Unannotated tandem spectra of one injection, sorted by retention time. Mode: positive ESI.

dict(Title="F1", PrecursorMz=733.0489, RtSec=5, productMz=[645.019, 644.012, 623.036, 622.030, 603.035, 602.024, 377.015, 149.011, 131.003, 115.039], intensity=[0.098, 0.748, 0.151, 1.000, 0.072, 0.138, 0.099, 0.218, 0.487, 0.131])

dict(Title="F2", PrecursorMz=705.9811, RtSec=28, productMz=[705.981, 645.015, 644.010, 622.014, 602.021, 582.019], intensity=[0.290, 0.119, 1.000, 0.107, 0.159, 0.053])

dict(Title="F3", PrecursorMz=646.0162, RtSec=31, productMz=[644.010, 622.038, 602.022], intensity=[1.000, 0.103, 0.044])

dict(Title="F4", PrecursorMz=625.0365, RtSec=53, productMz=[623.032, 622.029, 558.018, 541.008, 540.006, 477.990, 475.993, 455.989, 415.973, 413.978, 393.971, 331.954], intensity=[0.178, 1.000, 0.033, 0.015, 0.109, 0.041, 0.024, 0.021, 0.014, 0.015, 0.025, 0.011])

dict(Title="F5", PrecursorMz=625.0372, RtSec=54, productMz=[623.032, 622.029, 558.017, 541.010, 540.006, 477.990, 475.996, 455.988, 415.972, 413.978, 393.972, 351.961, 331.954], intensity=[0.177, 1.000, 0.036, 0.015, 0.113, 0.039, 0.023, 0.021, 0.014, 0.013, 0.022, 0.010, 0.012])

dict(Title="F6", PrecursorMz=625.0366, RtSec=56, productMz=[623.032, 622.029, 558.017, 541.009, 540.006, 477.990, 475.994, 455.988, 415.974, 413.977, 393.972, 331.954], intensity=[0.172, 1.000, 0.035, 0.015, 0.111, 0.041, 0.027, 0.019, 0.016, 0.013, 0.025, 0.011])

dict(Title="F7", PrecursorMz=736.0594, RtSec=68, productMz=[645.008, 644.010, 622.030, 602.026, 377.020, 149.017, 131.001, 115.037], intensity=[0.169, 1.000, 0.775, 0.156, 0.249, 0.089, 0.240, 0.256])

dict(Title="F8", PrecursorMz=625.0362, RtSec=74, productMz=[623.031, 622.029, 558.016, 541.010, 540.007, 477.990, 475.993, 455.990, 415.973, 413.979, 393.972, 351.961, 331.955], intensity=[0.176, 1.000, 0.036, 0.015, 0.114, 0.039, 0.023, 0.021, 0.015, 0.013, 0.023, 0.010, 0.013])

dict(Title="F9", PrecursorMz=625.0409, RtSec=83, productMz=[623.031, 622.028, 558.017, 541.011, 540.006, 477.989, 475.994, 455.987, 415.972, 413.978, 393.971, 331.955], intensity=[0.169, 1.000, 0.035, 0.016, 0.113, 0.043, 0.022, 0.022, 0.015, 0.018, 0.025, 0.011])

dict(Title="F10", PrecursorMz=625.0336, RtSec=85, productMz=[623.032, 622.029, 558.018, 541.009, 540.007, 477.990, 475.994, 455.987, 415.972, 413.978, 393.971, 331.954], intensity=[0.179, 1.000, 0.033, 0.016, 0.111, 0.044, 0.023, 0.021, 0.014, 0.017, 0.023, 0.012])

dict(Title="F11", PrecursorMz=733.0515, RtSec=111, productMz=[645.010, 644.007, 623.031, 622.029, 602.019, 377.017, 149.011, 131.002, 115.036], intensity=[0.111, 1.000, 0.144, 0.539, 0.145, 0.245, 0.198, 0.354, 0.133])

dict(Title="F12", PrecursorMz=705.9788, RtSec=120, productMz=[705.980, 685.983, 657.991, 645.007, 644.012, 603.021, 602.018], intensity=[0.244, 0.054, 0.050, 0.178, 1.000, 0.058, 0.190])

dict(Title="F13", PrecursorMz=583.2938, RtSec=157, productMz=[583.294, 581.295, 580.285, 558.016, 525.288, 358.991, 322.967, 307.002, 299.134, 295.152, 285.021, 209.084, 156.012, 108.045], intensity=[1.000, 0.043, 0.027, 0.186, 0.083, 0.028, 0.045, 0.035, 0.030, 0.044, 0.098, 0.041, 0.120, 0.043])

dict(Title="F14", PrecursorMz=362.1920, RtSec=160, productMz=[362.191, 145.051, 133.087], intensity=[1.000, 0.177, 0.279])

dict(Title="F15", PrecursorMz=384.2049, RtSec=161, productMz=[384.204, 356.112, 313.201, 204.105, 202.108, 177.111, 151.041, 147.043, 81.070], intensity=[1.000, 0.075, 0.081, 0.115, 0.158, 0.089, 0.126, 0.155, 0.075])

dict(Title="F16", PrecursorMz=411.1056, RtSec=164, productMz=[411.104, 351.137, 337.198, 323.225, 287.058, 272.033, 263.084, 261.130, 202.111, 200.045, 195.043, 151.038, 145.053, 120.082], intensity=[1.000, 0.040, 0.051, 0.040, 0.287, 0.040, 0.042, 0.077, 0.041, 0.042, 0.040, 0.116, 0.054, 0.041])

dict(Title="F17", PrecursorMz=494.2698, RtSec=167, productMz=[494.267, 491.259, 397.173, 151.039, 140.071, 137.061, 133.088, 124.082, 120.081, 102.092], intensity=[1.000, 0.081, 0.052, 0.121, 0.049, 0.046, 0.041, 0.041, 0.039, 0.042])

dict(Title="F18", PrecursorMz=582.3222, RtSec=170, productMz=[582.320, 580.204, 579.216, 558.017, 437.231, 384.035, 383.147, 288.168, 177.110, 151.040, 133.087, 102.092], intensity=[1.000, 0.120, 0.056, 0.171, 0.132, 0.054, 0.059, 0.068, 0.057, 0.111, 0.150, 0.076])

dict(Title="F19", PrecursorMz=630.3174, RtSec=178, productMz=[630.316, 628.318, 622.031, 485.281, 484.280, 410.196, 276.183, 275.175, 205.105, 204.101, 151.040, 148.047, 147.045, 129.138], intensity=[0.903, 0.060, 0.063, 0.100, 0.264, 0.293, 0.058, 0.103, 0.114, 1.000, 0.071, 0.066, 0.243, 0.076])

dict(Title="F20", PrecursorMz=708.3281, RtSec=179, productMz=[708.328, 615.295, 614.293, 613.291, 612.279, 611.274, 467.253, 411.202, 410.198, 397.185, 396.180, 151.040, 147.045, 137.061], intensity=[0.206, 0.095, 0.371, 1.000, 0.042, 0.093, 0.064, 0.056, 0.228, 0.044, 0.146, 0.346, 0.052, 0.039])

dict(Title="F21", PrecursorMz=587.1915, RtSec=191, productMz=[587.200, 558.013, 463.141, 445.129, 417.135, 339.089, 321.077, 293.082, 283.096, 231.066, 175.040, 151.040, 137.060, 131.051], intensity=[0.113, 0.097, 0.163, 0.079, 0.173, 0.205, 0.088, 0.080, 0.119, 0.162, 0.258, 1.000, 0.194, 0.087])

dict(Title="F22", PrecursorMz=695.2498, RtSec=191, productMz=[499.176, 483.176, 472.148, 471.143, 309.112, 308.105, 277.086, 259.096, 211.061, 193.051, 163.040, 152.043, 151.040, 137.061], intensity=[0.044, 0.046, 0.049, 0.146, 0.095, 0.051, 0.043, 0.104, 0.038, 0.047, 0.079, 0.068, 1.000, 0.159])

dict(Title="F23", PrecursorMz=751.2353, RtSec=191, productMz=[751.237, 749.219, 720.219, 719.204, 655.307, 540.174, 539.167, 396.164, 396.116, 395.110, 379.116, 151.039, 133.086, 89.059], intensity=[1.000, 0.292, 0.046, 0.126, 0.129, 0.047, 0.076, 0.036, 0.048, 0.224, 0.095, 0.098, 0.062, 0.036])

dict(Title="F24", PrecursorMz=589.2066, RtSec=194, productMz=[417.132, 321.111, 297.111, 257.080, 231.067, 199.039, 177.112, 175.040, 166.090, 152.044, 151.040, 137.060, 133.086, 89.061], intensity=[0.095, 0.113, 0.204, 0.105, 0.276, 0.157, 0.199, 0.121, 0.117, 0.123, 1.000, 0.440, 0.276, 0.213])

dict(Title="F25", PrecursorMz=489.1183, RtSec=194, productMz=[430.332, 367.072, 366.071, 365.066, 338.072, 337.073, 333.044, 323.050, 322.047, 281.043, 259.100, 151.039, 137.058, 73.030], intensity=[0.033, 0.044, 0.276, 1.000, 0.191, 0.700, 0.038, 0.051, 0.204, 0.058, 0.057, 0.070, 0.073, 0.041])

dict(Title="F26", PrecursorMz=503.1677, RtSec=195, productMz=[503.169, 501.113, 350.072, 295.039, 218.099, 151.040, 137.062, 89.059], intensity=[1.000, 0.112, 0.048, 0.056, 0.053, 0.320, 0.041, 0.041])

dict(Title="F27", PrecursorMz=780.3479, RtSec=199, productMz=[780.349, 777.284, 636.318, 635.317, 634.312, 617.305, 616.302, 410.196, 396.186, 279.169, 277.158, 208.097, 151.039, 147.045], intensity=[0.073, 0.033, 0.077, 0.377, 1.000, 0.066, 0.181, 0.039, 0.038, 0.077, 0.030, 0.218, 0.076, 0.099])

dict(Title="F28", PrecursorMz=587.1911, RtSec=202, productMz=[558.018, 408.151, 407.148, 389.138, 284.101, 283.097, 256.107, 255.102, 240.079, 227.106, 223.076, 195.081, 152.043, 151.040], intensity=[0.022, 0.041, 0.095, 0.027, 0.049, 0.229, 0.031, 0.176, 0.028, 0.023, 0.032, 0.039, 0.105, 1.000])

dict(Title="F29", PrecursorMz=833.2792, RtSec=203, productMz=[815.256, 693.234, 682.240, 681.229, 515.173, 339.123, 326.104, 325.107, 299.089, 259.099, 153.055, 152.042, 151.040, 137.060], intensity=[0.034, 0.031, 0.053, 0.175, 0.032, 0.040, 0.028, 0.068, 0.035, 0.043, 0.178, 0.086, 1.000, 0.032])

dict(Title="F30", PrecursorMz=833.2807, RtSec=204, productMz=[693.228, 682.232, 681.231, 513.194, 497.156, 391.115, 339.124, 325.106, 299.091, 259.098, 153.055, 152.043, 151.040, 137.062], intensity=[0.022, 0.136, 0.248, 0.024, 0.022, 0.020, 0.020, 0.057, 0.023, 0.039, 0.173, 0.135, 1.000, 0.022])

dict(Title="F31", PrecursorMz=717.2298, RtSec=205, productMz=[717.228, 715.212, 566.153, 540.164, 539.168, 377.101, 353.112, 340.128, 273.073, 203.107, 151.040, 147.043, 137.059, 133.088], intensity=[1.000, 0.658, 0.036, 0.035, 0.050, 0.123, 0.040, 0.035, 0.037, 0.039, 0.244, 0.036, 0.074, 0.037])

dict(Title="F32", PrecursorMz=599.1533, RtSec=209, productMz=[599.150, 597.211, 596.202, 558.008, 393.131, 152.043, 151.042, 147.046, 131.052], intensity=[1.000, 0.088, 0.067, 0.052, 0.039, 0.043, 0.233, 0.051, 0.036])

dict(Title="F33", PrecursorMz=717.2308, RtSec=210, productMz=[717.230, 715.217, 714.220, 556.199, 544.151, 421.133, 377.100, 297.111, 286.080, 285.075, 259.095, 152.042, 151.039, 131.049], intensity=[1.000, 0.042, 0.015, 0.010, 0.010, 0.010, 0.015, 0.010, 0.011, 0.066, 0.011, 0.017, 0.143, 0.016])

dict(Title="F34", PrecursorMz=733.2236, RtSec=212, productMz=[733.228, 731.211, 706.234, 705.230, 622.023, 540.159, 539.170, 393.311, 377.012, 339.128, 259.096, 152.044, 151.040, 147.045], intensity=[1.000, 0.380, 0.107, 0.120, 0.028, 0.034, 0.035, 0.031, 0.038, 0.032, 0.058, 0.069, 0.342, 0.037])

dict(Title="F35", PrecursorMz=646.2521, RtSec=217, productMz=[521.196, 347.129, 335.129, 333.113, 321.113, 303.103, 299.125, 298.116, 297.113, 265.087, 201.092, 187.076, 175.076, 137.061], intensity=[0.066, 0.083, 0.183, 0.120, 0.143, 0.053, 0.075, 0.187, 1.000, 0.061, 0.175, 0.155, 0.071, 0.183])

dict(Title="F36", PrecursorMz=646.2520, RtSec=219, productMz=[521.194, 347.129, 335.129, 333.112, 321.113, 303.102, 299.126, 298.116, 297.113, 265.087, 201.092, 187.076, 175.076, 137.060], intensity=[0.062, 0.060, 0.189, 0.111, 0.131, 0.050, 0.068, 0.181, 1.000, 0.052, 0.170, 0.150, 0.052, 0.166])

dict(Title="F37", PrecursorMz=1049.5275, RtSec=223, productMz=[1049.528, 1047.523, 1047.020, 1046.518, 826.866, 704.252, 703.251, 533.252, 297.117, 151.040, 147.065, 137.060, 129.055, 85.030], intensity=[1.000, 0.020, 0.040, 0.027, 0.008, 0.015, 0.028, 0.008, 0.009, 0.045, 0.009, 0.008, 0.012, 0.008])

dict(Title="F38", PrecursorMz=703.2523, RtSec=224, productMz=[703.250, 701.239, 644.010, 552.149, 533.247, 509.359, 423.326, 371.087, 353.077, 233.152, 175.075, 151.040, 137.060, 89.061], intensity=[1.000, 0.019, 0.054, 0.016, 0.020, 0.016, 0.032, 0.017, 0.018, 0.024, 0.016, 0.098, 0.027, 0.016])

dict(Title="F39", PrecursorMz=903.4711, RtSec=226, productMz=[903.473, 901.447, 777.179, 704.250, 499.178, 151.040, 147.066, 147.045, 137.060, 126.059], intensity=[1.000, 0.013, 0.016, 0.012, 0.015, 0.094, 0.015, 0.029, 0.013, 0.012])

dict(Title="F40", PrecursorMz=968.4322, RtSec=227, productMz=[968.433, 824.404, 823.398, 822.395, 821.381, 820.379, 816.385, 670.347, 613.289, 465.239, 397.185, 396.181, 151.039, 147.044], intensity=[0.192, 0.162, 0.535, 1.000, 0.058, 0.098, 0.035, 0.051, 0.036, 0.067, 0.056, 0.148, 0.054, 0.063])

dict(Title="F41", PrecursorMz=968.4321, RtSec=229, productMz=[968.425, 824.401, 823.401, 822.393, 821.382, 820.380, 410.196, 397.185, 396.181, 297.112, 204.093, 201.093, 151.040, 138.058], intensity=[0.173, 0.211, 0.531, 1.000, 0.089, 0.108, 0.059, 0.092, 0.185, 0.133, 0.071, 0.061, 0.200, 0.100])

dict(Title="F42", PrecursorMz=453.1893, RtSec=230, productMz=[453.189, 411.112, 400.081, 391.026, 367.019, 319.116, 203.102, 172.142, 171.139, 151.041], intensity=[0.857, 0.029, 0.033, 0.028, 0.028, 0.033, 0.029, 0.105, 1.000, 0.098])

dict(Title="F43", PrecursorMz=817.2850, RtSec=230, productMz=[665.234, 664.231, 663.227, 662.212, 539.175, 499.175, 497.159, 325.109, 259.096, 154.059, 153.056, 152.043, 151.040, 137.059], intensity=[0.073, 0.070, 0.154, 0.195, 0.077, 0.171, 0.311, 0.073, 0.117, 0.081, 0.656, 0.101, 1.000, 0.149])

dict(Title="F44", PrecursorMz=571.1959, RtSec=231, productMz=[571.195, 525.192, 432.124, 401.140, 389.135, 388.129, 373.143, 364.129, 363.121, 362.116, 199.077, 175.040, 151.040, 137.061], intensity=[0.162, 0.153, 0.169, 0.159, 0.244, 0.433, 0.122, 0.115, 0.135, 0.421, 0.131, 0.124, 1.000, 0.687])

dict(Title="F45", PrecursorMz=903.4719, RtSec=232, productMz=[903.471, 557.181, 497.170, 340.125, 151.042, 137.061], intensity=[1.000, 0.050, 0.045, 0.035, 0.159, 0.039])

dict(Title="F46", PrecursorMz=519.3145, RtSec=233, productMz=[519.314, 431.247, 413.240, 375.201, 151.039, 137.063], intensity=[1.000, 0.091, 0.068, 0.026, 0.105, 0.072])

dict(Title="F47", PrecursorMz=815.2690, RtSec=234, productMz=[663.223, 662.216, 596.352, 595.347, 497.157, 470.264, 327.088, 325.108, 303.170, 259.097, 219.175, 153.055, 152.043, 151.039], intensity=[0.212, 0.130, 0.170, 0.497, 0.242, 0.181, 0.188, 0.178, 0.152, 0.103, 0.141, 0.670, 0.134, 1.000])

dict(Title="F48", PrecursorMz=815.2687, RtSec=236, productMz=[665.239, 663.218, 662.214, 595.348, 499.175, 497.159, 362.116, 327.087, 325.108, 311.094, 259.098, 153.055, 152.043, 151.039], intensity=[0.188, 0.103, 0.130, 0.181, 0.241, 0.187, 0.107, 0.392, 0.112, 0.269, 0.122, 0.844, 0.107, 1.000])

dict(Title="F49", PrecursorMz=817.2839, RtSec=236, productMz=[665.239, 664.230, 663.222, 662.213, 595.349, 499.175, 498.164, 497.160, 339.125, 259.098, 154.059, 153.056, 151.040, 137.061], intensity=[0.123, 0.091, 0.236, 0.198, 0.104, 0.258, 0.117, 0.281, 0.122, 0.084, 0.104, 1.000, 0.994, 0.089])

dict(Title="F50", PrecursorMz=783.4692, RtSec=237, productMz=[783.470, 781.332, 780.280, 373.276, 355.263, 151.039, 137.063], intensity=[1.000, 0.027, 0.028, 0.041, 0.059, 0.048, 0.028])

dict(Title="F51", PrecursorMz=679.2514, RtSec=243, productMz=[679.244, 677.240, 527.203, 509.199, 375.122, 339.122, 325.111, 307.098, 297.113, 293.082, 259.096, 153.055, 151.039, 137.060], intensity=[0.191, 0.196, 0.139, 0.119, 0.116, 0.369, 0.224, 0.228, 0.143, 0.156, 0.209, 0.162, 1.000, 0.295])

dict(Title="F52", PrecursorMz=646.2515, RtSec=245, productMz=[521.197, 437.191, 347.126, 335.129, 333.113, 321.113, 303.102, 299.128, 298.117, 297.112, 201.091, 187.076, 175.075, 137.060], intensity=[0.143, 0.130, 0.151, 0.341, 0.252, 0.199, 0.141, 0.116, 0.169, 1.000, 0.295, 0.312, 0.147, 0.335])

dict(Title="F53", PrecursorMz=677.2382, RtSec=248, productMz=[677.233, 527.205, 526.199, 364.132, 351.125, 337.145, 326.113, 325.108, 319.097, 297.112, 293.082, 265.086, 151.040, 137.060], intensity=[0.293, 0.242, 0.332, 0.307, 0.252, 0.393, 0.143, 0.724, 0.258, 0.200, 0.425, 0.145, 1.000, 0.474])

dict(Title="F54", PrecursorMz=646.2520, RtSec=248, productMz=[521.197, 347.128, 335.127, 334.117, 333.113, 321.114, 303.102, 299.127, 298.117, 297.113, 201.092, 187.076, 175.076, 137.060], intensity=[0.184, 0.181, 0.397, 0.138, 0.277, 0.267, 0.141, 0.161, 0.221, 1.000, 0.499, 0.414, 0.198, 0.364])

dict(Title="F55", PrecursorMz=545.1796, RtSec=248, productMz=[545.176, 543.162, 527.164, 516.173, 365.137, 364.129, 363.125, 334.115, 333.113, 326.116, 221.118, 153.055, 152.044, 151.040], intensity=[0.119, 0.068, 0.039, 0.033, 0.133, 0.231, 0.060, 0.051, 0.094, 0.036, 0.046, 0.038, 0.102, 1.000])

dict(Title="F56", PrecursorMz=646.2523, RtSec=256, productMz=[521.195, 347.128, 335.129, 333.113, 323.128, 321.113, 303.104, 299.128, 298.116, 297.113, 201.092, 187.076, 175.076, 137.060], intensity=[0.137, 0.159, 0.228, 0.285, 0.091, 0.266, 0.113, 0.150, 0.224, 1.000, 0.536, 0.439, 0.116, 0.335])

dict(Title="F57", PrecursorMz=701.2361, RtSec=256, productMz=[701.236, 699.227, 644.007, 380.119, 379.116, 323.090, 291.066, 206.131, 152.044, 151.076, 151.040, 147.046, 137.062, 133.090], intensity=[1.000, 0.155, 0.228, 0.113, 0.299, 0.076, 0.066, 0.067, 0.094, 0.118, 0.233, 0.215, 0.186, 0.075])

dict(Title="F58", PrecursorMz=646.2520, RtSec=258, productMz=[521.195, 347.130, 335.128, 334.116, 333.113, 321.113, 299.128, 298.120, 297.113, 201.092, 188.080, 187.076, 175.074, 137.061], intensity=[0.427, 0.283, 0.193, 0.149, 0.527, 0.360, 0.360, 0.237, 0.794, 0.989, 0.152, 1.000, 0.376, 0.675])

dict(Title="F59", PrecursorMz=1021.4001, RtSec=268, productMz=[499.178, 497.158, 483.187, 473.193, 339.158, 337.143, 321.112, 297.110, 259.102, 205.125, 152.043, 151.077, 151.040, 137.060], intensity=[0.167, 0.174, 0.110, 0.099, 0.127, 0.205, 0.121, 0.104, 0.138, 0.098, 0.179, 0.097, 1.000, 0.211])

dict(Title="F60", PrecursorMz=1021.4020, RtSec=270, productMz=[1003.387, 870.350, 869.352, 499.173, 498.161, 497.163, 359.126, 339.120, 337.145, 297.112, 259.099, 203.108, 151.040, 137.060], intensity=[0.204, 0.104, 0.117, 0.097, 0.101, 0.370, 0.117, 0.126, 0.206, 0.121, 0.123, 0.108, 1.000, 0.241])
